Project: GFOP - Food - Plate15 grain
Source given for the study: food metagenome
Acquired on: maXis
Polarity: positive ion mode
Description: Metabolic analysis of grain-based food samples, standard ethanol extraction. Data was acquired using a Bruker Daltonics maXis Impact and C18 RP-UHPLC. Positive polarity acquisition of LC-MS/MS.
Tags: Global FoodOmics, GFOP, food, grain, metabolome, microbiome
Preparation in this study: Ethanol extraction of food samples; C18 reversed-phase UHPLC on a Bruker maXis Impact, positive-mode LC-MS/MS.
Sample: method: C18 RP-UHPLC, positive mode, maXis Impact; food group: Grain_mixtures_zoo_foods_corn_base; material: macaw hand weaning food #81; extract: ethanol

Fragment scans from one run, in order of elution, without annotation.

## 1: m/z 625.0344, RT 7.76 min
mz[622.0290] = 999
mz[623.0323] = 175
mz[540.0064] = 110
mz[477.9897] = 42
mz[558.0159] = 37

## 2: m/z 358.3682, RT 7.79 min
mz[358.3689] = 999
mz[340.3630] = 107
mz[184.0713] = 43
mz[88.0781] = 35

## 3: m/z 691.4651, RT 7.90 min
mz[184.0742] = 999
mz[691.4622] = 131
mz[185.0734] = 47

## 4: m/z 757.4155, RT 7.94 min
mz[497.3849] = 999
mz[498.3859] = 421
mz[184.0742] = 405
mz[203.1268] = 121
mz[125.0978] = 99
mz[499.3882] = 90
mz[153.0924] = 58
mz[239.2370] = 56
mz[313.2787] = 55
mz[494.3950] = 53
mz[204.1282] = 49
mz[185.0741] = 38
mz[83.0872] = 35
mz[97.1013] = 33

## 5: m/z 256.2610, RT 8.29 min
mz[256.2643] = 999
mz[102.0918] = 107
mz[88.0805] = 73

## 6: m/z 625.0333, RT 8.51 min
mz[622.0291] = 999
mz[623.0325] = 180
mz[540.0062] = 100
mz[477.9892] = 38
mz[558.0170] = 33

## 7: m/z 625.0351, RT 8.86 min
mz[622.0289] = 999
mz[623.0317] = 181
mz[540.0065] = 101
mz[477.9898] = 38
mz[558.0160] = 36

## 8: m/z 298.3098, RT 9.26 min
mz[298.3111] = 999
mz[256.2641] = 176
mz[257.2652] = 50
mz[102.0962] = 42

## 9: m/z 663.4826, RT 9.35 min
mz[663.4819] = 999
mz[351.2157] = 92
mz[407.2441] = 48
mz[661.4597] = 25
mz[352.2180] = 18
mz[408.2414] = 10

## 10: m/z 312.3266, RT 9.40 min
mz[312.3268] = 999
mz[88.0764] = 119

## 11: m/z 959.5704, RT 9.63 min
mz[959.5681] = 999
mz[307.2594] = 173
mz[681.3483] = 68
mz[133.0871] = 66
mz[336.2623] = 54
mz[335.2647] = 49
mz[955.9871] = 45

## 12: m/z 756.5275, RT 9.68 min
mz[184.0740] = 999
mz[615.4996] = 337
mz[616.5045] = 126
mz[597.4844] = 61
mz[599.5015] = 47
mz[277.2126] = 46
mz[617.5089] = 39
mz[185.0779] = 39
mz[754.5507] = 35
mz[756.5287] = 34
mz[598.4844] = 30
